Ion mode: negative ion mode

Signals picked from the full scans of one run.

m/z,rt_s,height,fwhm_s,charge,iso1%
340.847,215,2.2e1,28,-,-
218.820,215,1.9e1,10,-,-
379.693,215,1.1e1,8,-,-
690.514,215,1.0e1,6,-,-
363.711,216,3.0e1,13,-,-
448.669,216,2.5e1,6,-,-
358.716,216,1.6e1,10,-,-
440.660,217,1.5e1,10,-,-
115.918,217,1.1e1,15,-,-
429.788,218,2.0e1,19,-,-
222.818,218,1.6e1,7,-,-
237.866,219,1.2e1,7,-,-
190.883,222,2.8e1,64,-,-
242.861,222,1.9e1,7,-,-
166.882,222,1.7e1,8,-,-
238.863,223,2.0e1,6,-,-
296.788,224,2.4e1,19,-,-
529.697,224,1.7e1,5,-,-
361.712,226,2.9e1,14,-,-
429.792,226,2.3e1,11,-,-
184.881,226,1.6e1,18,-,-
142.890,227,2.6e1,6,-,-
218.825,227,2.3e1,9,-,-
298.786,229,2.3e1,10,-,-
148.898,230,2.4e1,23,-,-
312.783,230,2.0e1,9,-,-
441.675,230,1.1e1,8,-,-
366.718,232,2.4e1,9,-,-
299.780,232,2.2e1,9,-,-
320.748,233,2.0e1,11,-,-
457.787,233,1.6e1,8,-,-
180.859,234,1.3e1,13,-,-
163.884,235,1.5e1,16,-,-
166.884,235,1.3e1,9,-,-
359.710,237,1.9e1,8,-,-
178.841,239,1.9e1,12,-,-
270.785,239,9.1e0,9,-,-
270.856,240,2.4e1,13,-,-
393.818,240,1.2e1,10,-,-
148.895,241,2.2e1,9,-,-
140.893,242,2.1e1,16,-,-
439.669,242,1.6e1,11,-,-
575.670,242,1.2e1,8,-,-
366.721,243,2.6e1,6,-,-
344.849,243,2.4e1,19,-,-
237.864,243,1.6e1,9,-,-
301.782,244,3.3e1,27,-,-
250.938,244,3.2e1,12,-,-
811.105,244,2.5e1,4,-,-
272.783,244,1.6e1,6,-,-
394.829,244,1.6e1,13,-,-
449.681,246,2.5e1,6,-,-
476.667,248,1.3e1,6,-,-
404.702,249,1.1e1,6,-,-
216.819,250,2.0e1,6,-,-
145.893,251,2.8e1,19,-,-
102.931,251,1.5e1,7,-,-
246.928,252,2.5e1,8,-,-
360.709,252,2.4e1,10,-,-
238.867,252,1.7e1,7,-,-
187.888,253,1.8e1,12,-,-
342.852,253,1.6e1,8,-,-
944.879,254,2.4e1,5,-,-
792.940,255,3.3e1,6,-,-
178.838,255,2.0e1,13,-,-
531.707,256,1.6e1,10,-,-
217.824,258,1.3e1,14,-,-
362.710,259,2.9e1,4,-,-
116.924,259,2.1e1,31,-,-
510.611,259,1.6e1,10,-,-
599.565,260,1.6e1,9,-,-
390.799,261,2.3e1,9,-,-
137.004,261,2.2e1,59,-,-
259.823,261,1.4e1,11,-,-
270.857,262,3.1e1,17,-,-
144.889,262,3.1e1,14,-,-
140.896,263,3.0e1,68,-,-
429.791,263,2.6e1,22,-,-
142.890,263,2.5e1,44,-,-
145.895,263,2.3e1,33,-,-
247.935,263,2.0e1,14,-,-
187.883,263,1.7e1,16,-,-
377.694,263,1.3e1,8,-,-
234.868,263,1.1e1,6,-,-
220.823,264,2.9e1,17,-,-
530.688,264,2.1e1,8,-,-
298.783,265,3.3e1,12,-,-
359.710,265,2.5e1,11,-,-
366.717,265,2.1e1,14,-,-
506.608,265,1.4e1,8,-,-
361.715,266,2.5e1,4,-,-
242.855,267,2.6e1,6,-,-
457.774,268,1.4e1,7,-,-
580.982,268,1.4e1,8,-,-
498.717,268,1.2e1,6,-,-
449.658,270,2.8e1,10,-,-
448.662,270,2.0e1,8,-,-
217.819,270,1.6e1,17,-,-
418.780,273,1.8e1,5,-,-
362.715,274,3.2e1,8,-,-
818.939,274,2.9e1,4,-,-
270.861,274,2.4e1,9,-,-
163.886,274,1.6e1,16,-,-
846.907,275,3.2e1,4,-,-
316.863,275,1.1e1,10,-,-
361.700,277,1.7e1,7,-,-
148.895,278,2.4e1,13,-,-
531.705,278,2.2e1,10,-,-
238.860,278,1.9e1,12,-,-
627.635,279,1.3e1,10,-,-
237.862,280,1.4e1,11,-,-
246.849,280,1.0e1,7,-,-
429.793,281,2.6e1,8,-,-
218.818,281,1.6e1,10,-,-
324.740,281,1.2e1,7,-,-
296.789,282,2.1e1,8,-,-
390.799,282,1.8e1,9,-,-
270.857,283,2.6e1,12,-,-
180.855,284,1.7e1,6,-,-
626.605,285,1.4e1,9,-,-
564.675,286,1.4e1,8,-,-
116.924,288,1.9e1,15,-,-
234.865,288,1.5e1,8,-,-
189.883,291,3.3e1,11,-,-
773.015,292,3.4e1,6,-,-
617.033,292,3.3e1,5,-,-
242.860,292,2.7e1,10,-,-
237.003,294,3.3e1,9,-,-
677.840,296,2.1e1,6,-,-
250.935,300,3.0e1,23,-,-
363.717,300,2.3e1,5,-,-
246.927,301,2.8e1,13,-,-
116.923,304,2.0e1,7,-,-
247.933,304,1.9e1,7,-,-
360.716,305,2.8e1,7,-,-
298.776,305,1.7e1,12,-,-
218.825,306,2.3e1,9,-,-
321.754,307,1.2e1,7,-,-
248.930,308,3.2e1,12,-,-
142.893,308,3.1e1,33,-,-
246.930,308,2.7e1,16,-,-
166.889,308,2.0e1,9,-,-
220.820,308,1.9e1,9,-,-
248.936,309,2.9e1,8,-,-
299.781,310,3.2e1,33,-,-
310.778,310,2.9e1,8,-,-
234.868,310,1.4e1,16,-,-
190.884,311,3.2e1,7,-,-
340.850,311,2.7e1,8,-,-
216.822,311,1.2e1,12,-,-
137.002,312,1.9e1,20,-,-
187.879,312,1.7e1,12,-,-
239.862,312,1.2e1,9,-,-
359.710,314,2.2e1,7,-,-
342.847,314,2.0e1,13,-,-
579.988,316,3.1e1,5,-,-
360.712,316,2.5e1,18,-,-
390.802,317,2.3e1,7,-,-
217.823,317,1.9e1,23,-,-
237.863,317,1.5e1,22,-,-
324.746,317,1.5e1,5,-,-
218.824,319,2.1e1,13,-,-
187.880,319,1.6e1,6,-,-
176.852,320,1.1e1,10,-,-
246.931,321,2.9e1,14,-,-
240.857,321,2.7e1,7,-,-
429.787,321,2.5e1,16,-,-
340.851,321,2.3e1,11,-,-
146.932,321,1.1e1,10,-,-
506.595,322,1.5e1,8,-,-
238.863,325,1.7e1,7,-,-
222.820,325,1.4e1,9,-,-
243.858,325,1.3e1,15,-,-
318.760,325,1.2e1,5,-,-
452.662,327,1.7e1,11,-,-
447.673,327,1.6e1,14,-,-
464.731,327,1.1e1,9,-,-
492.081,327,9.1e0,9,-,-
243.804,328,1.1e1,10,-,-
418.765,329,2.7e1,7,-,-
361.717,329,2.5e1,13,-,-
448.661,329,1.5e1,5,-,-
420.777,329,1.3e1,12,-,-
239.863,330,1.4e1,21,-,-
148.898,331,2.9e1,24,-,-
218.818,331,2.0e1,12,-,-
187.883,331,1.6e1,16,-,-
260.813,331,1.5e1,6,-,-
310.772,332,3.3e1,11,-,-
298.783,332,2.6e1,13,-,-
363.706,332,2.4e1,19,-,-
440.675,332,1.8e1,7,-,-
217.821,333,2.3e1,6,-,-
361.699,333,1.7e1,8,-,-
430.791,333,1.1e1,5,-,-
190.882,334,2.9e1,83,-,-
401.798,334,2.2e1,16,-,-
309.779,334,2.2e1,23,-,-
242.857,334,1.9e1,9,-,-
214.821,334,1.7e1,20,-,-
